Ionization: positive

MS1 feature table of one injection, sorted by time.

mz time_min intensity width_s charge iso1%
401.157 5.23 4.8e1 6 - -
778.261 5.23 4.7e1 4 - -
743.249 5.23 3.5e1 3 - -
777.253 5.23 2.7e1 5 - -
191.145 5.23 2.6e1 3 - -
341.134 5.23 2.0e1 4 - -
493.122 5.23 1.5e1 4 - -
402.155 5.24 1.6e1 4 - -
785.210 5.24 1.6e1 5 - -
796.307 5.25 2.9e1 4 - -
105.036 5.26 3.9e1 3 - -
123.045 5.26 2.6e1 3 - -
892.180 5.28 3.5e1 5 - -
875.199 5.28 3.3e1 3 - -
877.164 5.28 2.9e1 4 - -
111.982 5.29 1.9e1 3 - -
713.238 5.29 4.1e1 3 - -
771.225 5.29 3.3e1 4 - -
112.959 5.29 1.0e1 6 - -
1040.175 5.30 5.2e1 2 - -
1241.391 5.30 3.9e1 3 - -
330.075 5.30 2.9e1 5 - -
636.031 5.30 2.0e1 4 - -
1530.292 5.31 6.2e1 3 - -
757.200 5.31 5.2e1 6 - -
1532.308 5.31 4.2e1 3 - -
589.087 5.31 3.1e1 5 - -
633.073 5.31 3.0e1 4 - -
525.120 5.32 4.3e1 4 - -
522.252 5.33 3.5e1 6 - -
593.061 5.33 1.7e1 2 - -
209.081 5.33 1.6e1 7 - -
159.966 5.33 1.1e1 4 - -
1008.156 5.34 3.6e1 2 - -
469.040 5.34 2.4e1 6 - -
209.155 5.35 2.3e1 4 - -
156.970 5.35 1.4e1 8 - -
815.197 5.36 6.0e1 5 - -
102.015 5.36 1.2e1 9 - -
169.980 5.37 1.9e1 7 - -
154.988 5.39 2.0e1 4 - -
837.793 5.39 1.8e1 2 - -
139.987 5.39 1.1e1 5 - -
331.076 5.40 2.2e1 2 - -
838.245 5.40 2.0e1 2 - -
835.263 5.40 5.7e1 2 - -
112.017 5.40 2.5e1 22 - -
100.507 5.40 1.4e1 5 - -
186.958 5.41 4.6e1 6 - -
169.975 5.41 2.0e1 5 - -
145.938 5.41 1.9e1 2 - -
111.983 5.42 2.5e1 13 - -
186.960 5.45 4.5e1 17 - -
171.993 5.45 1.6e1 8 - -
686.185 5.47 1.6e1 4 - -
491.112 5.48 3.4e1 3 - -
721.225 5.49 1.6e1 5 - -
102.014 5.49 1.3e1 6 - -
130.014 5.49 1.2e1 9 - -
744.209 5.51 5.9e1 3 - -
154.996 5.51 1.5e1 8 - -
742.195 5.52 2.1e1 4 - -
760.217 5.52 1.9e1 4 - -
774.231 5.52 1.4e1 4 - -
772.225 5.53 6.0e1 5 - -
588.087 5.53 1.5e1 5 - -
495.147 5.54 4.9e1 4 - -
491.122 5.55 3.7e1 3 - -
285.177 5.55 2.7e1 3 - -
447.222 5.55 1.6e1 3 - -
177.056 5.55 1.6e1 4 - -
141.963 5.56 4.2e1 7 - -
139.992 5.56 1.5e1 7 - -
154.987 5.56 2.0e1 5 - -
597.159 5.57 1.6e1 3 - -
143.961 5.57 1.3e1 9 - -
433.243 5.58 5.2e1 2 - -
156.973 5.60 1.2e1 4 - -
158.004 5.61 3.4e1 10 - -
796.296 5.61 1.7e1 4 - -
401.158 5.62 2.8e1 3 - -
787.253 5.62 1.5e1 5 - -
130.007 5.63 1.3e1 9 - -
236.940 5.63 9.1e0 5 - -
112.962 5.64 2.1e1 5 - -
405.150 5.64 1.0e1 3 - -
169.983 5.66 1.6e1 5 - -
491.124 5.66 1.4e1 4 - -
128.954 5.67 6.2e1 10 - -
249.114 5.67 2.6e1 3 - -
172.001 5.67 1.6e1 3 - -
115.965 5.67 1.6e1 7 - -
111.984 5.69 2.8e1 22 - -
102.013 5.69 1.7e1 8 - -
780.279 5.69 1.0e1 4 - -
405.121 5.70 4.7e1 3 - -
241.882 5.71 1.0e1 6 - -
143.044 5.71 9.6e0 5 - -
285.171 5.72 4.8e1 6 - -
126.964 5.72 9.1e0 7 - -
580.127 5.73 2.7e1 3 - -
112.013 5.74 2.0e1 5 - -
671.181 5.74 1.6e1 4 - -
100.509 5.74 1.4e1 18 - -
112.961 5.75 1.4e1 6 - -
241.887 5.75 1.1e1 7 - -
139.989 5.76 1.9e1 3 - -
159.970 5.76 1.1e1 5 - -
403.143 5.76 9.7e0 4 - -
145.934 5.77 1.3e1 5 - -
801.222 5.78 1.4e1 3 - -
493.131 5.79 4.3e1 5 - -
413.039 5.79 4.3e1 4 - -
1209.503 5.80 5.9e1 5 - -
451.255 5.80 1.9e1 5 - -
1126.907 5.81 1.8e1 4 - -
407.174 5.83 2.8e1 5 - -
1048.880 5.84 1.9e1 5 - -
1049.505 5.84 1.1e1 6 - -
559.174 5.85 2.5e1 4 - -
759.206 5.85 2.3e1 3 - -
177.054 5.86 1.6e1 3 - -
988.355 5.86 1.1e1 4 - -
141.960 5.87 6.1e1 20 - -
111.520 5.89 1.1e1 8 - -
110.021 5.91 1.6e1 5 - -
985.600 5.91 1.2e1 6 - -
787.270 5.91 1.1e1 5 - -
139.039 5.92 5.5e1 4 - -
515.248 5.92 4.2e1 3 - -
493.137 5.92 1.8e1 6 - -
831.243 5.93 2.5e1 5 - -
169.977 5.93 1.8e1 5 - -
115.965 5.94 2.0e1 14 - -
358.145 5.94 5.3e1 4 1 35
689.199 5.94 3.9e1 4 - -
158.003 5.94 3.3e1 32 - -
1463.983 5.95 4.0e1 3 - -
1463.600 5.95 2.4e1 4 - -
659.205 5.95 1.8e1 4 - -
718.217 5.95 1.4e1 3 - -
112.962 5.96 1.4e1 8 - -
100.509 5.96 1.4e1 8 - -
557.163 5.97 1.3e1 4 - -
171.994 5.98 1.5e1 7 - -
687.193 5.99 3.5e1 4 - -
746.187 5.99 1.2e1 3 - -
145.928 5.99 1.0e1 4 - -
111.981 6.00 2.2e1 4 - -
1310.339 6.00 1.7e1 4 - -
697.172 6.04 1.1e1 3 - -
673.220 6.05 2.1e1 6 - -
111.987 6.06 2.8e1 13 - -
719.221 6.06 2.1e1 6 - -
493.139 6.06 1.5e1 5 - -
741.214 6.07 1.0e1 5 - -
557.170 6.08 2.5e1 4 - -
199.994 6.08 9.3e0 7 - -
110.019 6.11 2.0e1 12 - -
822.311 6.11 1.6e1 6 - -
165.986 6.11 1.1e1 4 - -
527.151 6.11 3.1e1 5 - -
169.981 6.12 2.9e1 10 - -
171.992 6.12 1.3e1 3 - -
182.976 6.13 1.5e1 4 - -
331.079 6.14 4.3e1 5 - -
1461.488 6.14 1.2e1 3 - -
102.018 6.16 1.4e1 6 - -
331.089 6.17 3.8e1 3 - -
130.007 6.17 2.1e1 9 - -
325.113 6.17 1.4e1 4 - -
817.210 6.17 1.3e1 6 - -
139.991 6.18 1.7e1 7 - -
186.958 6.19 5.0e1 23 - -
141.962 6.20 5.0e1 22 - -
111.983 6.22 3.0e1 6 - -
100.508 6.22 1.5e1 12 - -
478.153 6.23 2.1e1 5 - -
823.331 6.24 4.9e1 5 - -
177.058 6.25 1.1e1 8 - -
643.175 6.26 2.4e1 5 - -
110.020 6.26 1.8e1 4 - -
143.960 6.26 1.1e1 4 - -
184.988 6.27 9.1e0 3 - -
141.958 6.27 4.0e1 4 - -
171.995 6.27 2.2e1 6 - -
112.016 6.29 3.3e1 21 - -
287.056 6.30 6.0e1 5 - -
493.140 6.30 1.6e1 4 - -
156.972 6.30 1.4e1 7 - -
331.086 6.31 4.6e1 5 - -
509.144 6.32 5.6e1 3 - -
115.966 6.32 1.5e1 3 - -
179.143 6.33 5.1e1 5 - -
431.133 6.33 4.8e1 3 - -
186.960 6.33 4.3e1 5 - -
399.198 6.33 3.4e1 3 - -
847.239 6.33 1.8e1 4 - -
895.269 6.33 1.5e1 3 - -
161.136 6.34 3.3e1 4 - -
